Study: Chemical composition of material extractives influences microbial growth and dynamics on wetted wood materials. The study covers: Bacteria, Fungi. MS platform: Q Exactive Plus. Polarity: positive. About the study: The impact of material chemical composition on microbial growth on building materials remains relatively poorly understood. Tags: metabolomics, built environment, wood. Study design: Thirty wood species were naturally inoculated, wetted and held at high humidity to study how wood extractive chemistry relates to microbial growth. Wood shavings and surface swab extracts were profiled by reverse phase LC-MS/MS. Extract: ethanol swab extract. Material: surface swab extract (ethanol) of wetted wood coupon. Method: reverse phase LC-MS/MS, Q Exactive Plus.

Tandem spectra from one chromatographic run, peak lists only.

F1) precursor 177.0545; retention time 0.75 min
55.935,11
56.942,2
59.049,2
70.958,6
72.937,5
73.945,2
75.026,2
78.997,3
88.968,2
89.940,6
90.948,2
96.961,39
97.969,8
100.956,2
106.992,2
107.950,7
113.964,29
114.971,9
117.935,16
118.032,3
128.951,35
130.966,2
130.979,3
131.085,2
135.945,12
141.935,2
141.958,12
149.023,100
150.026,6
158.961,7
159.080,2
159.946,4

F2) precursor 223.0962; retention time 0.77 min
56.942,2
72.937,3
88.075,2
97.969,17
111.968,1
113.964,33
127.979,2
129.138,1
137.964,4
138.972,2
139.963,2
140.961,2
141.958,37
149.023,100
150.027,5
156.983,1
159.946,1
159.969,2
177.054,9
182.961,2

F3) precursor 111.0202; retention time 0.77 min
56.965,71
57.935,3
61.007,79
68.993,17
69.070,16
70.013,100
70.942,20
70.980,4
72.937,86
73.937,3
74.937,7
77.020,6
77.999,75
78.999,88
79.018,31
79.997,28
82.997,17
83.049,3
83.997,16
84.945,3
85.006,3
86.006,3
86.026,2
87.004,67
88.004,99
89.002,33
90.948,25
93.070,10
95.012,15
96.009,4
97.009,7
97.953,9
97.969,11
98.961,19
99.948,8
100.957,8

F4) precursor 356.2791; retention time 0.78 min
75.087,1
118.078,20
133.064,2
133.101,3
159.081,3
160.124,6
161.096,100
162.100,5
175.112,6
176.120,30
177.091,40
177.125,2
193.123,2
228.921,2
249.184,90
250.189,8
257.257,2
273.762,2
318.134,2

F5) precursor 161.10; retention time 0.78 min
56.942,11
72.937,16
73.937,2
75.026,6
84.960,45
90.947,1
92.053,6
97.969,22
98.961,8
98.970,1
99.969,13
101.060,2
105.070,2
113.964,100
114.965,20
115.963,6
116.972,3
117.070,4
117.980,6
118.032,9
119.957,4
125.986,5
127.980,6
131.974,2
133.065,24
134.068,1
141.959,9
142.961,3
143.959,1

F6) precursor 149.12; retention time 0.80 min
59.049,58
65.038,5
71.929,7
72.937,11
73.065,100
74.068,4
80.992,2
84.960,7
85.945,4
87.027,1
87.044,5
89.940,28
90.903,4
93.033,4
93.069,2
96.033,4
99.003,2
103.956,1
104.009,13
105.033,7
105.963,6
107.950,5
112.956,10
113.940,8
113.964,22
121.028,39
122.019,13
122.032,2
126.971,2
130.008,1
130.966,44
131.049,6
131.930,8
131.950,4
131.969,1
132.003,43

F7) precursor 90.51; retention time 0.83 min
56.965,100
60.958,1
61.007,9
62.024,2
65.039,5
70.013,10
70.980,5
71.029,4
72.081,4
72.937,27
79.018,2
82.014,5

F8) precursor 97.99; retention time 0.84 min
52.981,2
56.942,2
56.965,69
68.993,9
70.012,3
70.942,3
71.940,5
72.937,100
77.999,52
81.069,9
82.996,12
87.004,30
90.948,33

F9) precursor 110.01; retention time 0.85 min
56.965,72
61.007,88
67.054,2
68.993,16
69.070,1
70.013,100
70.980,5
72.937,50
73.937,1
77.020,7
77.999,48
78.999,18
79.018,34
82.996,8
83.997,2
85.006,2
86.006,2
86.026,5
87.004,33
88.004,23
90.948,12
94.012,4
95.012,2
97.953,1
97.969,5
98.961,5

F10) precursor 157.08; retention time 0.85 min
53.939,1
54.947,5
55.054,2
56.965,100
69.070,7
70.942,9
70.981,3
72.937,8
73.937,2
74.937,15
78.997,13
81.070,5
84.959,2
93.070,5
94.965,2
95.085,4
95.973,17
97.064,8
97.953,5
97.991,22
98.975,6
102.091,1
106.992,17
111.080,4
111.968,66
113.964,16
114.965,7
115.041,2
115.964,67
121.101,4
125.984,4
129.979,2
139.075,2
139.111,4
139.963,7
157.083,39

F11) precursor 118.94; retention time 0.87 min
56.942,22
56.965,63
58.007,2
59.049,5
60.958,20
60.986,4
61.007,34
66.005,2
67.012,12
70.013,46
70.980,3
72.937,28
74.029,2
74.953,7
75.009,4
75.026,3
76.017,6
79.018,17
82.014,100
83.014,25
84.011,19
85.013,4
86.025,3
88.004,4
88.018,4
90.947,8
91.054,57
100.024,20
100.991,3
101.025,8
102.013,7
102.022,4
113.964,3
114.040,3
115.964,12
118.943,6

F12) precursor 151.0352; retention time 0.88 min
66.019,3
68.982,22
69.983,2
73.065,13
82.014,50
83.014,5
84.960,2
86.993,11
87.993,1
89.060,8
92.950,2
93.070,1
100.024,9
101.008,2
105.003,1
107.085,3
109.064,1
110.009,100
111.009,12
113.964,2
114.040,1
114.988,6
117.091,2
128.019,27
129.020,3
132.003,2
132.998,3
133.101,1
135.101,5
142.035,2

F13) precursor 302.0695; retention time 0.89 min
84.960,98
115.123,10
130.104,7
141.821,7
162.920,12
170.945,8
186.922,12
190.916,11
197.085,10
198.890,14
214.918,59
214.971,12
215.096,15
218.910,94
219.898,100
220.862,12
220.935,10
232.927,8
233.874,9
233.913,10
236.921,16
237.909,39

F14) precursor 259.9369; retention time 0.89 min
56.965,3
57.070,1
75.909,1
84.009,2
84.960,33
84.996,6
113.964,2
129.022,18
147.033,18
155.038,3
173.048,100
179.001,2
190.916,2
191.059,60
198.940,5
199.941,20
200.023,2
200.937,40
201.939,2
208.955,1
213.889,2
214.919,3
216.952,3
217.952,15
217.990,1
218.869,2
218.911,3
218.948,28
219.054,81
219.086,2
219.897,18
237.066,1
237.909,6
251.869,1

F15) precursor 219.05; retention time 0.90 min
56.965,5
84.960,8
84.996,10
89.059,3
103.006,1
112.991,1
115.006,1
129.022,35
131.001,3
141.958,2
145.017,3
147.033,29
148.020,2
155.002,2
161.012,7
163.028,1
173.048,100
174.052,4
174.083,2
177.007,2
191.059,65
192.062,1
200.973,6
209.069,1
219.054,36

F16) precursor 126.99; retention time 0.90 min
56.965,8
68.982,15
73.012,2
81.070,2
82.014,20
82.018,3
84.960,100
85.963,3
86.956,1
86.964,1
86.993,7
91.023,2
96.033,3
100.024,3
100.991,2
105.038,2
110.009,18

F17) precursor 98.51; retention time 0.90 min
56.965,100
61.007,36
70.013,39
70.980,4
72.937,3
77.020,1
77.999,1
79.018,15
88.023,1

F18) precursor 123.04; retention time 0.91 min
56.965,39
61.007,100
62.005,1
68.982,2
70.013,79
70.980,2
77.020,6
79.018,18
82.014,4
86.026,3
86.993,2

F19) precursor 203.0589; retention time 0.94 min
56.965,12
84.960,100
85.013,13
98.975,19
99.969,13
100.991,11
101.950,7
103.024,2
114.956,5
115.007,13
115.964,1
117.980,6
125.986,12
127.007,3
129.040,8
131.055,6
133.017,7
133.050,1
139.006,4
139.988,2
142.976,1
143.959,5
143.997,6
144.992,6
145.017,32
157.017,2
157.051,2
157.071,11
160.991,1
161.012,43
162.016,3
163.028,9
175.081,37
176.083,4
179.023,3
185.013,2

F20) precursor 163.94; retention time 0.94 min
56.942,3
56.965,8
72.937,6
74.953,6
82.014,61
83.014,3
84.960,100
85.963,20
86.956,25
86.964,16
87.956,3
90.948,5
98.975,4
98.987,3
99.935,5
100.024,13
100.932,3
100.957,3
100.991,12
101.965,6
105.033,5
116.952,2
117.946,2
118.943,10
119.002,2
119.975,2
121.065,2
123.040,3
125.986,3
126.990,6
127.982,2
132.062,2
145.017,5
145.034,5
145.065,2
146.996,12

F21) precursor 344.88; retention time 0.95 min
60.068,2
66.919,3
75.026,23
79.914,3
81.934,3
84.959,4
115.123,3
117.073,5
153.838,3
156.937,3
186.923,7
195.850,3
198.941,6
214.917,100
216.952,3
218.911,5
230.890,6
232.928,19
258.979,5
286.220,20
303.006,4
304.230,11
313.361,3

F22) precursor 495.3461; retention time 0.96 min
81.059,2
84.959,4
90.002,2
158.928,3
186.923,13
198.940,8
214.917,100
216.951,5
218.911,5
232.928,14
344.875,12

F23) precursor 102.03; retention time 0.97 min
56.965,100
60.958,5
61.007,36
63.004,1
70.013,40
70.980,4
72.009,2
77.020,1
79.018,14
82.014,1
84.960,48
86.026,1

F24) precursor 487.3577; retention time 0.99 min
84.960,4
89.954,2
137.042,3
137.053,2
152.936,3
186.924,13
214.917,100
230.890,13
232.929,22
344.877,15
362.261,3
362.887,4

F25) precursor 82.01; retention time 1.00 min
53.019,13
54.038,1
56.965,10
58.998,9
60.958,1
62.024,45
67.022,7
71.029,49
78.037,6
80.034,3
82.014,100

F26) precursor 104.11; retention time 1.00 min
56.965,5
58.065,1
60.081,16
60.958,3
61.007,1
63.004,1
68.982,26
70.013,1
72.009,1
75.010,1
81.014,1
84.960,6
85.963,2
86.956,1
86.964,1
86.993,10
100.991,1
101.008,1
104.107,100

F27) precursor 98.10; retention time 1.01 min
56.965,100
61.007,1
70.013,1
70.980,1
71.940,1
72.937,4
77.999,1
79.018,1
82.029,12
87.004,1

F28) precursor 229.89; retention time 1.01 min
58.961,56
75.951,7
84.960,100
99.987,60
115.123,39
125.986,18
146.996,14
152.948,11
170.958,11
170.996,30
171.031,7
188.917,11
188.969,12
189.006,12
189.043,16
192.938,23
193.973,44
202.801,8
211.985,12
212.056,9
214.918,27

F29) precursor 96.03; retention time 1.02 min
54.018,3
56.965,100
58.007,1
58.998,1
59.049,1
60.958,3
61.007,44
63.023,11
66.005,1
67.012,2
70.013,47
70.980,7
71.029,2
72.028,13
75.010,1
76.018,1
77.020,3
79.018,17
79.036,2
82.014,3
83.015,1
84.011,15
86.026,2

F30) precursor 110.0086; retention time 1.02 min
56.965,81
61.007,84
70.013,100
70.980,3
72.937,2
77.020,4
77.999,2
79.018,36
86.026,2
87.004,1
88.023,2

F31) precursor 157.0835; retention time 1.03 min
56.965,100
69.070,1
70.980,4
78.997,2
82.014,2
84.960,10
95.973,6
97.991,17
98.975,16
106.992,1
110.008,4
110.071,10
111.968,11
112.006,3
115.123,3
115.964,6
128.019,1
139.963,2
157.083,55

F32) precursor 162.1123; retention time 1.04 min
60.081,2
84.960,100
85.963,1
102.970,1
103.039,2
125.986,11
162.112,15

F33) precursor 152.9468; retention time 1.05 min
56.965,6
68.982,4
69.983,10
70.942,4
70.980,21
71.940,15
71.952,31
73.065,7
82.014,7
83.014,20
84.011,46
84.960,6
87.993,6
88.952,15
88.990,12
89.060,4
92.950,8
98.975,3
99.935,7
101.025,5
102.022,9
110.009,9
111.009,49
111.968,10
112.006,100
112.967,21
112.979,3
113.010,3
115.989,4
116.985,10
117.935,6
125.060,4
129.020,12
130.017,24
134.996,4
135.101,3

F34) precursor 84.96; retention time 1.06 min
51.073,4
56.965,100
64.049,5
79.997,6
84.960,83

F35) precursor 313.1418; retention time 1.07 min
84.960,26
91.054,55
115.123,1
149.023,25
156.890,2
173.904,2
174.900,57
175.902,1
188.916,2
192.911,8
198.940,2
201.898,7
202.895,77
203.897,3
214.917,8
220.905,15
229.893,12
230.890,100
231.893,3
247.903,5
248.900,27

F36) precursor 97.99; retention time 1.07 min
55.018,3
56.965,100
61.007,4
70.013,6
70.980,2
71.060,1
71.940,1
72.937,7
77.998,2
82.029,57
87.004,2
90.947,1

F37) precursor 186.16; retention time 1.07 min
84.960,100
85.963,4
86.956,2
86.964,1
101.964,3
119.975,1
125.986,15
126.990,2
127.123,9
186.160,12

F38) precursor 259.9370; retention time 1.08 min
56.965,3
81.971,3
84.960,63
84.996,3
115.006,3
122.924,5
129.023,18
147.033,11
147.113,3
155.038,3
160.977,5
160.990,3
162.921,4
171.946,4
172.943,4
173.048,100
190.916,6
190.944,11
191.059,63
193.021,3
197.965,3
198.939,11
199.941,59
200.937,96
208.956,3
214.918,6
216.951,5
217.952,52
218.913,18
218.948,81
219.054,83
219.898,13
222.907,3
236.959,4

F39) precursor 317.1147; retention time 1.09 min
83.890,3
84.959,10
104.019,3
108.978,3
113.927,3
140.932,3
149.861,3
158.927,9
162.950,4
186.923,16
190.897,5
205.893,5
206.890,4
214.917,100
216.923,5
230.890,33
232.929,24
234.885,6
248.902,7

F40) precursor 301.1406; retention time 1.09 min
84.960,30
88.952,4
158.927,6
162.920,7
163.108,3
165.931,3
186.922,18
190.915,30
198.890,5
213.065,4
214.917,94
215.098,3
216.900,3
218.910,100
219.897,7
232.927,16
236.920,14
242.877,3
301.138,22
